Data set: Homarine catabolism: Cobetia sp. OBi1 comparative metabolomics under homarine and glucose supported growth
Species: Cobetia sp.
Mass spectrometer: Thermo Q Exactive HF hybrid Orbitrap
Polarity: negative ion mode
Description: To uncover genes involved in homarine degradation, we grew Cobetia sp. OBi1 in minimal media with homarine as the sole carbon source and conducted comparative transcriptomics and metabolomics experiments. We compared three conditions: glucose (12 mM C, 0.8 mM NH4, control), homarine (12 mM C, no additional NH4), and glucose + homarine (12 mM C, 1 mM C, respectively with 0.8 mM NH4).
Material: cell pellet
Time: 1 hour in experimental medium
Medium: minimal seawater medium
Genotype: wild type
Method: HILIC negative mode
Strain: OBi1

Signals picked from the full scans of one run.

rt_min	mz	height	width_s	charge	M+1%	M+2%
0.10	116.024	8.4e4	3	-	-	-
0.10	103.003	8.4e4	6	-	-	-
0.10	62.984	7.9e4	10	-	-	-
0.10	123.019	7.4e4	5	-	-	-
0.10	110.024	7.4e4	11	-	-	-
0.10	112.039	7.2e4	4	-	-	-
0.10	126.030	7.0e4	4	-	-	-
0.10	129.030	7.0e4	5	-	-	-
0.10	102.018	5.8e4	6	-	-	-
0.10	129.018	5.3e4	17	-	-	-
0.12	154.942	1.5e5	5	-	-	-
0.12	162.959	7.3e4	3	-	-	-
0.12	156.940	6.1e4	6	-	-	-
0.12	166.957	6.0e4	5	-	-	-
0.12	188.939	6.0e4	4	-	-	-
0.12	135.044	5.0e4	13	-	-	-
0.12	116.958	3.5e4	6	-	-	-
0.14	118.941	1.5e5	4	-	-	-
0.14	181.937	4.7e4	3	-	-	-
0.14	81.963	4.5e4	10	-	-	-
0.15	142.050	2.0e5	20	-	-	-
0.15	93.000	3.5e4	11	-	-	-
0.15	258.921	3.4e4	8	-	-	-
0.15	160.949	3.1e4	6	-	-	-
0.19	76.003	1.1e5	5	-	-	-
0.22	76.987	2.8e5	5	-	-	-
0.22	122.035	1.4e5	7	-	-	-
0.22	134.071	9.6e4	5	-	-	-
0.22	250.145	8.7e4	21	-	-	-
0.22	104.024	6.3e4	8	-	-	-
0.22	94.040	3.5e4	9	-	-	-
0.24	61.036	8.9e4	14	-	-	-
0.24	146.024	8.7e4	18	-	-	-
0.24	132.928	6.7e4	39	-	-	-
0.24	170.027	6.2e4	5	-	-	-
0.25	148.112	2.5e5	13	-	-	-
0.25	92.049	2.3e5	43	-	-	-
0.25	283.639	1.7e5	21	-	-	-
0.25	63.961	1.4e5	5	-	-	-
0.25	283.629	1.3e5	13	-	-	-
0.25	61.027	1.0e5	13	-	-	-
0.25	93.019	1.0e5	12	-	-	-
0.25	61.004	9.8e4	13	-	-	-
0.25	206.163	8.9e4	9	-	-	-
0.25	146.097	8.9e4	10	-	-	-
0.25	258.081	7.6e4	10	-	-	-
0.25	135.035	7.6e4	5	-	-	-
0.25	91.980	7.1e4	6	-	-	-
0.25	64.969	6.2e4	11	-	-	-
0.25	157.007	5.8e4	7	-	-	-
0.25	68.024	5.6e4	9	-	-	-
0.25	96.019	4.6e4	15	-	-	-
0.27	115.075	2.1e5	88	-	-	-
0.27	100.039	2.0e5	46	-	-	-
0.27	61.115	1.6e5	13	-	-	-
0.27	128.009	1.4e5	52	-	-	-
0.27	211.276	1.2e5	11	-	-	-
0.27	112.014	1.1e5	29	-	-	-
0.27	212.878	1.1e5	17	-	-	-
0.27	130.930	1.0e5	54	-	-	-
0.27	117.091	8.9e4	17	-	-	-
0.29	128.034	2.0e5	62	-	-	-
0.29	201.981	1.3e5	32	-	-	-
0.29	80.011	8.7e4	329	-	-	-
0.29	227.175	7.3e4	11	-	-	-
0.30	63.999	1.0e5	41	-	-	-
0.30	123.067	5.2e4	11	-	-	-
0.30	107.037	5.1e4	16	-	-	-
0.30	159.011	4.8e4	35	-	-	-
0.30	215.009	3.3e4	14	-	-	-
0.32	61.027	7.9e4	26	-	-	-
0.32	127.039	3.6e4	15	-	-	-
0.33	118.040	2.8e5	8	-	-	-
0.33	148.051	2.7e5	8	-	-	-
0.33	121.051	2.7e5	6	-	-	-
0.33	157.051	2.5e5	5	-	-	-
0.33	163.062	2.4e5	6	-	-	-
0.33	171.067	2.4e5	7	-	-	-
0.33	123.055	2.4e5	14	-	-	-
0.33	159.067	2.2e5	11	-	-	-
0.33	186.078	1.9e5	7	-	-	-
0.33	122.035	1.8e5	13	-	-	-
0.33	134.035	1.7e5	17	-	-	-
0.33	90.009	1.7e5	8	-	-	-
0.33	147.067	1.6e5	10	-	-	-
0.33	177.077	1.4e5	8	-	-	-
0.33	172.062	1.4e5	7	-	-	-
0.33	175.062	1.4e5	9	-	-	-
0.33	198.078	1.4e5	7	-	-	-
0.33	146.071	1.3e5	15	-	-	-
0.33	162.067	1.2e5	9	-	-	-
0.33	144.056	1.1e5	9	-	-	-
0.33	135.067	1.1e5	4	-	-	-
0.33	189.077	1.0e5	15	-	-	-
0.33	119.060	1.0e5	4	-	-	-
0.33	336.327	1.0e5	128	-	-	-
0.33	173.083	9.8e4	19	-	-	-
0.33	108.056	9.1e4	14	-	-	-
0.33	161.082	8.2e4	10	-	-	-
0.33	161.046	7.7e4	7	-	-	-
0.33	160.051	6.5e4	8	-	-	-
0.33	61.009	4.6e4	6	-	-	-
0.33	188.093	4.5e4	8	-	-	-
0.35	136.051	2.4e5	15	-	-	-
0.35	150.066	2.0e5	7	-	-	-
0.35	212.132	1.2e5	21	-	-	-
0.35	96.056	1.2e5	17	-	-	-
0.35	61.006	5.9e4	13	-	-	-
0.35	119.024	5.1e4	13	-	-	-
0.35	122.071	5.1e4	8	-	-	-
0.35	125.023	4.9e4	9	-	-	-
0.37	61.116	1.5e5	14	-	-	-
0.37	95.975	1.2e5	40	-	-	-
0.39	143.034	3.1e4	21	-	-	-
0.39	125.899	3.0e4	7	-	-	-
0.40	84.008	2.8e5	45	-	-	-
0.40	151.039	4.4e4	8	-	-	-
0.40	139.974	3.8e4	9	-	-	-
0.42	123.901	6.7e4	15	-	-	-
0.42	227.165	5.1e4	8	-	-	-
0.42	224.038	5.0e4	20	-	-	-
0.42	198.954	3.5e4	11	-	-	-
0.44	157.011	8.2e4	39	-	-	-
0.45	93.019	5.1e4	4	-	-	-
0.45	120.019	3.1e4	24	-	-	-
0.47	248.582	3.6e4	20	-	-	-
0.50	93.020	5.9e4	14	-	-	-
0.52	206.046	4.8e4	12	-	-	-
0.54	212.020	7.6e4	8	-	-	-
0.54	215.082	4.1e4	17	-	-	-
0.57	167.057	9.9e4	245	-	-	-
0.57	61.017	9.0e4	15	-	-	-
0.57	227.057	4.6e4	35	-	-	-
0.57	227.156	4.3e4	7	-	-	-
0.57	68.024	3.2e4	10	-	-	-
0.59	145.051	2.6e5	4	-	-	-
0.59	121.051	2.0e5	4	-	-	-
0.59	136.051	1.9e5	4	-	-	-
0.59	133.051	1.9e5	5	-	-	-
0.59	147.067	1.7e5	3	-	-	-
0.59	131.035	1.6e5	4	-	-	-
0.59	138.066	1.4e5	4	-	-	-
0.59	159.067	1.3e5	4	-	-	-
0.59	93.008	8.9e4	3	-	-	-
0.59	162.067	7.9e4	5	-	-	-
0.59	118.926	3.5e4	7	-	-	-
0.59	165.040	3.3e4	21	-	-	-
0.60	61.116	9.5e4	9	-	-	-
0.60	190.073	6.0e4	11	-	-	-
0.60	198.022	3.4e4	30	-	-	-
0.62	292.192	5.5e4	10	-	-	-
0.64	114.001	2.9e4	21	-	-	-
0.65	212.016	6.9e4	30	-	-	-
0.65	129.030	3.9e4	184	-	-	-
0.65	241.072	3.1e4	12	-	-	-
0.65	127.039	3.1e4	38	-	-	-
0.69	110.035	2.9e5	4	-	-	-
0.69	148.051	2.8e5	4	-	-	-
0.69	105.045	2.8e5	4	-	-	-
0.69	123.055	2.8e5	8	-	-	-
0.69	124.051	2.7e5	4	-	-	-
0.69	111.055	2.5e5	4	-	-	-
0.69	131.035	2.4e5	4	-	-	-
0.69	97.040	2.4e5	4	-	-	-
0.69	130.040	2.4e5	4	-	-	-
0.69	150.066	2.3e5	4	-	-	-
0.69	134.035	2.2e5	4	-	-	-
0.69	118.040	2.1e5	4	-	-	-
0.69	122.035	2.1e5	4	-	-	-
0.69	171.067	2.0e5	4	-	-	-
0.69	157.051	2.0e5	4	-	-	-
0.69	107.024	2.0e5	4	-	-	-
0.69	147.067	1.8e5	4	-	-	-
0.69	159.067	1.8e5	4	-	-	-
0.69	138.066	1.8e5	4	-	-	-
0.69	108.056	1.6e5	4	-	-	-
0.69	186.078	1.6e5	4	-	-	-
0.69	108.019	1.5e5	6	-	-	-
0.69	93.008	1.5e5	9	-	-	-
0.69	177.077	1.4e5	4	-	-	-
0.69	69.008	1.4e5	5	-	-	-
0.69	121.040	1.4e5	4	-	-	-
0.69	67.029	1.4e5	4	-	-	-
0.69	175.062	1.3e5	4	-	-	-
0.69	65.997	1.3e5	9	-	-	-
0.69	135.067	1.3e5	4	-	-	-
0.69	134.071	1.3e5	17	-	-	-
0.69	90.009	1.2e5	14	-	-	-
0.69	84.019	1.2e5	5	-	-	-
0.69	149.046	1.2e5	4	-	-	-
0.69	173.083	1.2e5	4	-	-	-
0.69	162.078	1.1e5	8	-	-	-
0.69	162.066	1.1e5	4	-	-	-
0.69	146.071	1.1e5	4	-	-	-
0.69	123.067	9.9e4	13	-	-	-
0.69	116.024	9.8e4	7	-	-	-
0.69	161.082	9.7e4	5	-	-	-
0.69	165.077	9.1e4	10	-	-	-
0.69	172.062	9.1e4	4	-	-	-
0.69	144.056	8.9e4	11	-	-	-
0.69	161.046	8.8e4	6	-	-	-
0.69	104.024	8.6e4	14	-	-	-
0.69	187.062	6.5e4	14	-	-	-
0.69	98.035	6.2e4	30	-	-	-
0.69	119.060	6.2e4	11	-	-	-
0.69	89.013	6.1e4	5	-	-	-
0.69	140.046	5.9e4	7	-	-	-
0.69	138.030	5.6e4	9	-	-	-
0.69	110.024	5.6e4	28	-	-	-
0.69	135.055	5.6e4	17	-	-	-
0.69	173.046	5.4e4	10	-	-	-
0.69	152.046	5.3e4	8	-	-	-
0.69	61.005	4.6e4	18	-	-	-
0.69	85.040	4.5e4	26	-	-	-
0.69	158.072	3.5e4	10	-	-	-
0.70	227.150	4.8e4	5	-	-	-
0.70	101.034	4.2e4	53	-	-	-
0.72	127.050	5.5e4	22	-	-	-
0.74	61.009	3.0e4	5	-	-	-
0.75	120.056	2.4e5	3	-	-	-
0.75	122.035	1.3e5	3	-	-	-
0.79	227.147	4.0e4	6	-	-	-
0.79	111.936	3.2e4	24	-	-	-
0.79	61.006	3.1e4	7	-	-	-
0.80	61.116	1.5e5	4	-	-	-
0.80	212.877	5.0e4	15	-	-	-
0.80	211.276	4.9e4	13	-	-	-
0.82	61.027	5.1e4	16	-	-	-
0.84	149.046	4.9e4	9	-	-	-
0.84	326.188	3.4e4	19	-	-	-
0.86	161.045	1.6e5	4	-	-	-
0.86	227.144	3.7e4	8	-	-	-
0.87	66.009	1.3e5	6	-	-	-
0.87	234.932	3.5e4	29	-	-	-
0.89	76.987	1.5e5	8	-	-	-
0.89	186.078	8.4e4	11	-	-	-
0.89	198.078	5.0e4	14	-	-	-
0.89	76.003	3.9e4	6	-	-	-
0.89	202.073	3.3e4	7	-	-	-
0.89	213.186	3.1e4	29	-	-	-
0.89	109.051	3.0e4	11	-	-	-
0.91	171.067	1.0e5	14	-	-	-
0.91	138.066	7.3e4	11	-	-	-
0.92	61.001	2.0e5	6	-	-	-
0.92	121.051	1.4e5	11	-	-	-
0.92	89.013	4.7e4	12	-	-	-
0.92	160.062	3.0e4	7	-	-	-
0.94	172.062	5.6e4	8	-	-	-
0.94	161.082	4.2e4	25	-	-	-
0.96	200.094	2.9e4	22	-	-	-
0.96	107.933	2.9e4	20	-	-	-
0.97	227.136	3.5e4	8	-	-	-
1.03	212.131	4.5e4	10	-	-	-
1.09	94.996	3.3e4	48	-	-	-
1.14	61.027	3.4e4	12	-	-	-
1.14	224.038	3.1e4	17	-	-	-
1.18	94.962	3.4e4	65	-	-	-
1.20	227.130	3.9e4	9	-	-	-
1.20	250.037	3.0e4	13	-	-	-
1.20	185.082	3.0e4	26	-	-	-
1.23	61.116	8.5e4	15	-	-	-
1.23	116.959	3.3e4	22	-	-	-
1.26	61.001	1.2e5	8	-	-	-
1.26	157.011	5.1e4	14	-	-	-
1.26	276.932	3.5e4	28	-	-	-
1.28	131.035	9.3e4	11	-	-	-
1.28	414.876	3.2e4	42	-	-	-
1.32	366.035	3.5e4	28	-	-	-
1.32	474.286	3.3e4	47	-	-	-
1.33	105.045	1.7e5	8	-	-	-
1.33	121.051	1.4e5	8	-	-	-
1.33	130.040	1.2e5	7	-	-	-
1.33	118.040	1.1e5	8	-	-	-
1.33	150.066	1.1e5	8	-	-	-
1.33	186.078	9.4e4	4	-	-	-
1.33	122.035	9.1e4	7	-	-	-
1.33	332.174	6.0e4	5	-	-	-
1.33	162.066	5.8e4	17	-	-	-
1.33	198.078	4.6e4	12	-	-	-
1.33	162.078	4.2e4	9	-	-	-
1.33	119.060	3.9e4	11	-	-	-
1.33	109.051	3.8e4	12	-	-	-
1.33	184.062	3.3e4	13	-	-	-
1.33	165.077	3.3e4	5	-	-	-
1.35	148.051	1.1e5	7	-	-	-
1.35	108.056	5.4e4	10	-	-	-
1.35	108.019	4.5e4	5	-	-	-
1.35	224.038	3.2e4	31	-	-	-
1.37	719.487	2.2e5	6	1	44	-
1.37	745.503	1.6e5	5	1	42	-
1.37	759.518	1.3e5	5	1	42	25
1.37	773.534	1.1e5	6	1	48	-
1.37	63.991	3.1e4	23	-	-	-
1.38	339.200	2.0e5	10	1	18	-
1.38	61.036	5.2e4	36	-	-	-
1.38	227.124	3.5e4	10	-	-	-
1.38	265.148	3.1e4	27	-	-	-
1.40	311.169	2.7e5	12	1	17	-
1.40	325.184	2.2e5	13	1	18	-
1.40	298.943	3.0e4	4	-	-	-
1.42	297.153	1.8e5	10	1	18	-
1.42	295.264	1.7e5	9	-	-	-
1.42	688.492	7.4e4	7	1	35	-
1.42	728.523	5.1e4	7	1	65	-
1.42	317.140	3.8e4	8	-	-	-
1.44	184.984	6.4e4	6	-	-	-
1.44	714.507	5.9e4	8	-	-	-
1.44	702.507	3.4e4	6	-	-	-
1.45	267.233	2.9e5	9	1	20	-
1.45	433.752	9.6e4	8	2	44	-
1.45	420.744	9.5e4	9	2	43	-
1.45	165.040	6.2e4	7	-	-	-
1.45	427.752	5.5e4	6	-	-	-
1.45	251.096	5.0e4	6	-	-	-
1.45	440.759	4.0e4	6	-	-	-
1.47	227.202	1.1e5	124	-	-	-
1.47	447.134	5.1e4	8	-	-	-
1.47	868.510	4.4e4	6	-	-	-
1.47	371.077	4.3e4	8	-	-	-
1.47	269.212	4.1e4	8	-	-	-
1.47	263.165	3.5e4	5	-	-	-
1.47	842.494	3.5e4	6	-	-	-
1.47	224.056	3.4e4	5	-	-	-
1.47	296.268	3.2e4	10	-	-	-
1.49	293.176	2.2e5	11	1	23	-
1.49	253.217	2.1e5	9	1	19	-
1.49	168.989	1.4e5	6	-	-	-
1.49	212.979	7.0e4	7	-	-	-
1.49	285.271	4.9e4	13	-	-	-
1.49	277.181	4.3e4	9	-	-	-
1.49	213.186	3.6e4	21	-	-	-
1.49	309.171	3.5e4	7	-	-	-
1.49	313.078	3.1e4	4	-	-	-
1.50	107.043	2.1e5	6	-	-	-
1.50	241.072	1.8e5	9	2	28	-
1.50	145.051	1.7e5	6	-	-	-
1.50	121.051	1.7e5	4	-	-	-
1.50	133.051	1.7e5	7	-	-	-
1.50	130.040	1.4e5	7	-	-	-
1.50	157.051	1.1e5	10	-	-	-
1.50	241.145	1.0e5	6	-	-	-
1.50	197.154	1.0e5	7	-	-	-
1.50	173.083	6.4e4	7	-	-	-
1.50	198.078	4.2e4	10	-	-	-
1.50	269.249	4.0e4	20	-	-	-
1.50	239.129	3.8e4	7	-	-	-
1.50	135.055	3.4e4	8	-	-	-
1.50	236.096	3.3e4	4	-	-	-
1.50	107.037	3.2e4	22	-	-	-
1.50	89.013	3.0e4	7	-	-	-
1.50	146.035	3.0e4	9	-	-	-
1.52	116.933	2.9e5	126	-	-	-
1.52	221.154	9.4e4	109	1	20	-
1.52	401.088	8.1e4	7	-	-	-
1.52	201.149	6.1e4	7	-	-	-
1.52	227.120	3.4e4	9	-	-	-
1.52	241.181	3.4e4	8	-	-	-
1.52	305.082	3.2e4	31	-	-	-
1.52	143.070	3.0e4	41	-	-	-
1.54	185.154	2.2e5	7	-	-	-
1.54	249.078	4.5e4	9	-	-	-
1.55	118.992	1.1e5	6	-	-	-
1.55	229.144	7.2e4	7	-	-	-
1.55	243.197	3.5e4	10	-	-	-
1.55	157.086	3.3e4	11	-	-	-
1.57	187.133	1.7e5	8	-	-	-
1.57	213.149	9.4e4	10	-	-	-
1.57	169.123	7.7e4	8	-	-	-
1.57	234.064	7.3e4	7	-	-	-
1.57	183.138	6.6e4	8	-	-	-
1.57	247.072	3.7e4	15	-	-	-
1.57	61.004	3.6e4	10	-	-	-
1.57	209.154	3.6e4	14	-	-	-
1.59	253.144	7.7e4	9	-	-	-
1.59	61.027	5.4e4	58	-	-	-
1.59	132.867	3.2e4	33	-	-	-
1.61	121.051	1.6e5	4	-	-	-
1.61	122.035	8.2e4	5	-	-	-
1.61	199.133	5.3e4	13	-	-	-
1.61	215.128	3.7e4	14	-	-	-
1.61	187.062	2.9e4	12	-	-	-
1.62	61.001	2.0e5	16	-	-	-
1.62	155.107	8.4e4	7	-	-	-
1.62	221.082	5.6e4	8	-	-	-
1.64	211.133	3.8e4	15	-	-	-
1.66	201.113	1.7e5	7	-	-	-
1.66	183.004	1.0e5	7	-	-	-
1.66	177.091	6.7e4	8	-	-	-
1.66	227.129	4.1e4	12	-	-	-
1.67	159.102	1.3e5	11	-	-	-
1.67	125.096	3.2e4	5	-	-	-
1.69	185.118	8.3e4	14	-	-	-
1.69	220.048	5.2e4	11	-	-	-
1.71	163.076	5.8e4	4	-	-	-
1.71	213.022	4.0e4	4	-	-	-
1.73	171.102	1.5e5	18	-	-	-
1.73	123.901	1.1e5	88	-	-	-
1.73	141.091	5.1e4	12	-	-	-
1.74	165.040	8.8e4	9	-	-	-
1.76	157.011	6.3e4	38	-	-	-
